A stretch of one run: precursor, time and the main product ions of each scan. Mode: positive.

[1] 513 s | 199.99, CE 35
111.85 3
158.90 100
163.97 2
171.88 3
182.00 8

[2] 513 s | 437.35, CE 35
148.93 4
166.87 4
241.19 3
261.54 6
279.84 4
388.94 2
391.01 17
392.03 100
395.82 9
418.98 2

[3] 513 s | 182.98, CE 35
141.78 100
164.94 2

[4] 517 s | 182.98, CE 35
141.78 100

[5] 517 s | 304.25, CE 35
110.98 9
167.35 5
199.06 12
240.71 5
245.09 7
258.23 5
258.92 25
261.90 6
262.84 100
263.81 61
275.37 5
280.65 10
283.48 5
285.90 43
286.93 96
292.32 5
294.92 9
299.14 5

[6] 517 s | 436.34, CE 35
261.70 2
296.74 2
325.01 2
379.32 4
380.82 2
390.63 12
391.98 100
413.36 4
419.10 7
425.90 3

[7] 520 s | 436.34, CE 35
391.02 100

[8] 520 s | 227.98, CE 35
181.87 2
186.79 100
199.89 4
209.98 6

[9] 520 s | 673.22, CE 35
480.72 34
644.55 40
654.91 100
673.27 53

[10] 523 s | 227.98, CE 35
141.94 2
182.14 2
186.82 100
199.99 3
210.10 4

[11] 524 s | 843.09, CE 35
695.47 34
717.13 89
760.47 43
776.63 31
796.67 60
824.89 100

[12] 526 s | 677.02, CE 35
332.99 47
458.31 37
561.74 100
635.54 53
658.54 94
659.81 67

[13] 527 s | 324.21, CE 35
268.09 27
269.20 100
270.16 2

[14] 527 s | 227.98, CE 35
181.99 2
186.89 100
191.16 2
200.20 3
210.05 7

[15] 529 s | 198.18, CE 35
66.87 23
68.93 45
78.90 21
80.86 44
82.83 94
92.84 42
94.90 44
96.92 100
99.81 33
107.00 40
111.00 39
114.03 22
121.01 59
125.00 27
128.05 24
156.93 15
163.08 18
180.05 39

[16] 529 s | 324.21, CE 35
213.03 3
268.15 28
269.14 100

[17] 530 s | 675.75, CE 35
321.02 62
353.12 43
567.16 58
640.00 21
658.01 100
675.60 52

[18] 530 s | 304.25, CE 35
147.93 4
165.03 4
176.14 7
199.09 13
235.30 6
236.01 8
244.44 6
256.97 8
258.20 11
258.93 36
260.66 11
262.79 91
263.88 18
276.08 8
280.65 45
286.47 100
287.27 18
295.71 19

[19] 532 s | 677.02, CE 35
614.13 67
638.66 100
641.01 59
659.02 67

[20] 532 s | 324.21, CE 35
212.14 3
213.07 4
268.20 34
269.21 100

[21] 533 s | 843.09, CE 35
697.91 41
716.00 50
778.73 42
806.77 100
816.29 30
824.67 23

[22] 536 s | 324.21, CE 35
211.98 3
268.14 100

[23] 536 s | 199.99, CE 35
158.84 100
172.10 3
181.97 7

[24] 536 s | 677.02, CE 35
567.96 11
585.07 37
589.18 15
592.69 12
596.60 12
658.80 9
659.52 100

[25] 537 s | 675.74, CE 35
577.05 41
639.30 100
657.13 57
657.86 48

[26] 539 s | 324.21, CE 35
212.02 3
268.10 100

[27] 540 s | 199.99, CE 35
128.95 2
153.81 2
158.81 100
171.99 3
181.86 9

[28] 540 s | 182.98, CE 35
104.98 2
141.77 100
164.90 2

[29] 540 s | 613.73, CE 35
497.19 63
518.74 87
529.70 44
538.50 36
569.13 94
577.27 32
578.81 100
596.60 64
597.39 64

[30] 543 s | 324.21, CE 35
212.10 3
268.14 100

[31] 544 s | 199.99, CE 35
129.04 2
136.03 3
154.00 2
158.83 100
164.08 3
171.99 4
182.02 8
182.99 2

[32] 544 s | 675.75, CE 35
513.90 21
529.04 25
592.95 29
613.78 23
627.68 21
629.67 29
634.59 45
639.46 23
650.58 46
654.55 100
658.19 36

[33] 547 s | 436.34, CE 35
260.39 5
363.56 2
390.94 100
418.89 3
422.95 2
424.48 2

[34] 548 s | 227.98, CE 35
182.14 3
186.81 100
209.14 3
210.06 6

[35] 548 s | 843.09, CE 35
782.15 69
823.85 54
843.42 100

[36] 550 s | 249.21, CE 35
100.88 10
114.80 31
116.82 8
132.85 2
158.92 3
172.90 100
175.00 5
189.00 5
193.05 5
202.98 4
205.06 3
207.92 3
218.97 4
221.05 3
230.95 19
237.13 2

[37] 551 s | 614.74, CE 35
357.38 13
411.04 35
457.11 24
591.90 100
596.91 49
600.53 56

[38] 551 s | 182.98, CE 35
141.82 100
159.71 2

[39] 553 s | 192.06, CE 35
118.86 27
122.07 6
132.92 7
135.92 8
145.34 5
146.03 19
147.10 74
147.96 58
150.33 76
150.99 100
156.09 41
164.05 64
169.01 9
171.10 56
174.11 48
176.92 7
178.10 4
179.88 11

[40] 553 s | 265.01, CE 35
223.87 100
241.73 17

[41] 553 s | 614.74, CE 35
456.16 84
483.81 27
500.55 42
517.84 60
541.93 34
551.26 15
559.65 29
568.72 100
569.37 37
573.11 86
586.36 27
592.81 73
596.86 21
599.48 22

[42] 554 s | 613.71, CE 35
215.10 28
384.95 32
484.44 16
554.57 16
556.31 42
567.06 24
567.90 95
584.55 37
585.96 41
586.91 22
591.15 11
598.46 100
600.13 26
611.41 71
613.87 53

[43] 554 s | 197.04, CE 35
80.76 10
82.98 7
104.87 70
118.90 36
136.91 19
139.08 9
140.98 30
150.92 100
153.06 11
154.91 15
155.93 42
168.94 14
173.84 7
176.18 23
179.02 59
180.12 11
184.67 5
188.69 4

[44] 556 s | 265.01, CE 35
223.83 100
241.67 18

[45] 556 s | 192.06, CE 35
79.98 4
83.98 10
118.98 24
121.98 8
131.59 5
135.16 8
135.89 15
146.02 25
146.90 76
147.95 49
149.85 23
150.89 100
156.05 38
164.01 43
171.49 21
174.00 44
174.90 6
180.21 16

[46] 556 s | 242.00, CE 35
182.97 23
195.91 11
200.85 26
214.06 3
223.86 100
241.76 7

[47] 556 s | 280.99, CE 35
236.76 3
239.83 100
248.93 3
257.52 7
263.14 3
264.99 27

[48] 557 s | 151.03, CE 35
109.79 100
127.76 4

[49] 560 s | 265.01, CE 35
223.88 100
241.74 16

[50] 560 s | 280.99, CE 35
234.98 2
239.83 100
249.08 2
252.76 3
257.48 8
263.01 5
265.04 32

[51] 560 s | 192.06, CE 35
83.91 27
118.77 40
132.99 25
143.88 6
145.95 69
147.03 100
148.02 75
149.18 17
149.95 20
150.87 72
156.02 77
161.88 5
164.02 85
168.66 11
171.27 22
173.93 77
182.45 16
183.30 7

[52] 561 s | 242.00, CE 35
182.86 90
195.87 46
200.79 100
213.86 15
218.79 12
223.86 92
241.77 11

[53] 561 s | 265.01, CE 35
225.78 100
243.83 14

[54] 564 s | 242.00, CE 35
182.90 92
195.96 49
199.92 5
200.84 100
213.97 10
218.79 11
223.85 52
241.93 3

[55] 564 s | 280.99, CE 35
182.93 5
195.00 6
214.97 4
235.13 10
237.10 11
238.01 3
239.85 68
244.90 9
249.02 9
252.94 7
257.73 4
258.58 2
261.16 3
262.90 16
264.99 100
266.37 6
272.28 11
273.41 5

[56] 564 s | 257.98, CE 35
198.84 100
211.89 12
216.77 24
234.62 2
239.79 8

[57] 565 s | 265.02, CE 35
225.89 100
243.13 3
243.75 14

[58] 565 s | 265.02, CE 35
224.76 100
241.75 2
242.82 16

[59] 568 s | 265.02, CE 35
224.08 11
224.85 100
242.74 17

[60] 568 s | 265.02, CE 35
225.83 100
243.71 16

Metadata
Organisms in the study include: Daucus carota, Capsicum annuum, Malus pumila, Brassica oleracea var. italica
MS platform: LTQ-FT (Thermo Fisher Scientific)
Sample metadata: isolate: KDRI2022_SE62_KP005; tissue: shoot; organism: Brassica rapa var. pekinensis
Study: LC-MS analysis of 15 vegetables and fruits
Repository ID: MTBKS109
